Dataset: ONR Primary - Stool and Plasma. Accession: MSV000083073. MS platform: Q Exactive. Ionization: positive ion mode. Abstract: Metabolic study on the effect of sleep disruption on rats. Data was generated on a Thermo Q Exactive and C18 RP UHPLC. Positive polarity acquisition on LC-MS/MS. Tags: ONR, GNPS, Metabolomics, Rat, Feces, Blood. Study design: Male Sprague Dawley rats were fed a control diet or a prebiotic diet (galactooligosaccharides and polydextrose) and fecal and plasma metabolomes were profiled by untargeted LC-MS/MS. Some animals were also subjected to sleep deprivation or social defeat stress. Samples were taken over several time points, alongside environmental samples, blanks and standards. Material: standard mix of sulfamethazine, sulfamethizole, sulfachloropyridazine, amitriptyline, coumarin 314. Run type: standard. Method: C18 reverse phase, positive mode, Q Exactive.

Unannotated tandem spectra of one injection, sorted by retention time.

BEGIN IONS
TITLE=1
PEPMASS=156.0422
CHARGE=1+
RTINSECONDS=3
156.042 100
113.964 30
74.097 17
131.975 17
72.938 16
130.063 11
90.948 10
115.964 4
114.967 4
108.959 3
145.175 3
133.976 3
71.022 2
END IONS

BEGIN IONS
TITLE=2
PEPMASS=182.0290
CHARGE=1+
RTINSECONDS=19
159.013 100
130.982 18
144.998 12
116.966 10
156.998 9
113.964 7
176.980 7
159.932 6
131.975 6
129.986 6
160.015 6
155.975 6
116.973 6
108.148 5
END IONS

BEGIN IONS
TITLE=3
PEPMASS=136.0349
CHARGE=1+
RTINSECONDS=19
122.019 100
113.019 36
136.035 32
99.004 14
97.008 10
76.934 6
117.960 5
94.900 4
111.024 4
56.966 4
95.899 4
94.944 3
END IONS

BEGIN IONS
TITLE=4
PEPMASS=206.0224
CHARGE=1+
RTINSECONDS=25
183.007 100
184.986 28
173.022 13
206.022 8
201.018 5
184.008 4
103.072 3
68.086 3
END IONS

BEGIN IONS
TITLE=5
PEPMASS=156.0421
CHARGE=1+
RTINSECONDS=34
156.042 100
113.964 36
72.938 27
74.097 21
131.974 20
130.063 15
115.964 9
133.975 7
90.948 6
108.959 4
114.966 4
91.059 3
62.965 3
90.986 2
END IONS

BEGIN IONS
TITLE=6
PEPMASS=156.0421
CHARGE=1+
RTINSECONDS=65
156.042 100
113.964 32
72.938 25
131.975 23
74.097 21
130.063 14
90.948 9
115.965 7
74.939 3
END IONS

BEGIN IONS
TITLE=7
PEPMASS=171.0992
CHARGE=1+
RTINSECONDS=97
148.977 100
171.100 35
130.966 31
125.961 29
107.951 14
89.072 12
148.019 11
127.990 11
72.045 11
51.950 7
93.032 6
60.014 5
64.095 5
END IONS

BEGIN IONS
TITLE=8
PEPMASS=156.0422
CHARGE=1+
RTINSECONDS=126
156.042 100
113.964 34
72.938 24
74.097 20
131.975 19
130.063 13
90.948 11
115.964 8
132.976 3
66.905 2
END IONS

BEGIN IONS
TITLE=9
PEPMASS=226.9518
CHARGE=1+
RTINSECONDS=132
90.977 100
196.349 7
184.438 7
59.127 7
50.113 6
END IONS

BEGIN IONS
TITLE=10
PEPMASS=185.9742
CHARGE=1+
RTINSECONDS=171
185.974 100
84.960 78
END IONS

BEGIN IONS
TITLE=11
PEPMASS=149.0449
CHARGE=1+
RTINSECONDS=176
149.045 100
91.058 41
125.961 31
93.037 24
130.029 23
130.966 22
107.951 19
122.020 17
75.027 10
89.940 10
121.029 8
99.004 8
73.048 8
91.013 6
END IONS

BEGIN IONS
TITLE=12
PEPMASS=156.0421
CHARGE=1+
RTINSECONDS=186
156.042 100
113.964 44
72.938 32
131.974 26
74.097 19
90.948 12
130.063 11
115.965 10
108.959 5
133.975 3
132.976 3
114.965 3
56.966 2
74.938 2
END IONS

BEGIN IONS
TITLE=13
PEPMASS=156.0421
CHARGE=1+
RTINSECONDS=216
156.042 100
113.964 56
72.938 37
131.974 37
74.097 22
90.948 17
115.964 16
130.063 13
74.938 6
114.967 6
56.966 4
108.959 3
73.938 3
132.976 3
END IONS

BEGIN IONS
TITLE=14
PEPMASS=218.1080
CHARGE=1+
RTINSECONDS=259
218.109 100
203.086 28
202.078 4
209.070 2
139.823 1
END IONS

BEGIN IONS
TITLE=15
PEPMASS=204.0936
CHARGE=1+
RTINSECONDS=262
204.093 100
113.964 6
190.078 6
84.961 5
174.059 3
114.886 3
END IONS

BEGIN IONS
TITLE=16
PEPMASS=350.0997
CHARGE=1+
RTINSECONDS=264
350.100 100
90.977 11
157.177 5
73.960 4
END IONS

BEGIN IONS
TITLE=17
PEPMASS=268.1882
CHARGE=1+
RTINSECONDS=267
268.188 100
260.733 8
180.148 7
118.045 7
208.018 6
END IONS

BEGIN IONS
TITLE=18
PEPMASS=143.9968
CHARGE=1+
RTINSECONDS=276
122.019 100
84.960 50
102.971 12
88.024 10
121.967 10
97.008 9
79.018 8
120.981 8
120.023 7
END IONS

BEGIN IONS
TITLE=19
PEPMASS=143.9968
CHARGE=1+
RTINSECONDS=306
122.019 100
84.960 76
79.018 26
88.024 21
121.966 17
102.971 17
97.008 9
120.981 9
56.966 6
120.024 6
97.029 4
134.013 4
END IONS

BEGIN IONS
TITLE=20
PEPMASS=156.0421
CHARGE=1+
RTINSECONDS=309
156.042 100
113.964 48
72.938 41
131.974 35
74.097 18
90.948 15
115.964 14
130.063 14
74.938 6
133.974 5
108.959 4
132.977 4
149.984 3
114.966 2
END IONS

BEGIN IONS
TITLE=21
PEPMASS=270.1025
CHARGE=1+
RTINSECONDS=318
270.103 100
213.110 40
185.115 15
214.114 10
212.107 9
184.113 5
241.106 3
186.119 2
242.106 1
197.115 1
END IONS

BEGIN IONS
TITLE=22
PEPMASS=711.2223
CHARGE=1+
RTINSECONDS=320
398.091 100
416.102 38
316.086 17
399.095 10
334.096 8
370.060 4
417.104 4
346.097 3
END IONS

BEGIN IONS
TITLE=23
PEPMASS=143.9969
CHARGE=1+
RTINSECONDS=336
122.019 100
84.960 99
79.019 75
88.024 45
121.967 37
102.971 24
120.981 14
56.966 12
134.013 9
120.024 9
97.008 9
97.029 7
62.930 4
143.997 4
END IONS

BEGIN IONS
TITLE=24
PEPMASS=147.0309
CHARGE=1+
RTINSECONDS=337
124.015 100
123.965 30
142.026 19
130.029 15
147.031 9
122.020 9
97.008 6
102.989 5
76.109 3
END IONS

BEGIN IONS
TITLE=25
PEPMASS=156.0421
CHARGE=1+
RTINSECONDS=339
156.042 100
113.964 69
72.938 49
131.974 46
90.948 22
74.097 18
115.964 18
130.063 12
132.975 5
133.975 5
114.966 4
74.052 3
71.917 3
73.938 3
END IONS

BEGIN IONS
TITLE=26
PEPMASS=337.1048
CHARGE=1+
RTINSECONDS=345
337.103 100
215.169 2
225.766 2
134.093 2
227.774 2
184.174 2
58.940 1
END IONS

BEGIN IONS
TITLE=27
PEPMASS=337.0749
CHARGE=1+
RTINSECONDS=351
337.074 100
225.751 6
243.936 5
END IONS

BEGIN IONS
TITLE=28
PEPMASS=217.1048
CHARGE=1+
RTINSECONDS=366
217.105 100
80.948 18
157.026 10
59.895 6
END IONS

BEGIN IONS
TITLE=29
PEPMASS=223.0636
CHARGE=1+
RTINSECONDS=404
223.064 100
148.834 18
185.193 16
90.950 12
END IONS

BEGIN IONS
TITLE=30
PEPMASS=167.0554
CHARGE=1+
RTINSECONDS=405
84.960 100
102.971 21
120.981 12
167.056 8
143.997 8
124.087 4
END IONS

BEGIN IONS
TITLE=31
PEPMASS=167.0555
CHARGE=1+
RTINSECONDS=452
84.960 100
102.971 24
167.055 20
124.087 14
120.981 12
117.960 12
135.971 7
143.997 7
115.965 6
END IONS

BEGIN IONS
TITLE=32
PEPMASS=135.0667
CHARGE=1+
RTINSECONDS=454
135.067 100
107.061 8
109.076 6
END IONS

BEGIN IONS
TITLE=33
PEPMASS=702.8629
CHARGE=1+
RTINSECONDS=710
226.952 100
90.977 52
158.964 52
362.927 19
294.939 8
268.059 8
180.146 7
549.857 7
515.392 6
END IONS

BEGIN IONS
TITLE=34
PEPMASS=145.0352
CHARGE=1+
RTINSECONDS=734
122.020 100
121.966 13
84.960 10
97.008 8
145.035 4
END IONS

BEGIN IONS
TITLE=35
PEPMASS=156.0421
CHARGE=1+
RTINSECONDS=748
113.964 100
156.042 83
72.938 76
131.974 63
90.948 30
74.097 18
130.063 10
115.964 10
114.966 9
108.959 7
133.974 5
73.938 5
132.976 4
132.959 4
END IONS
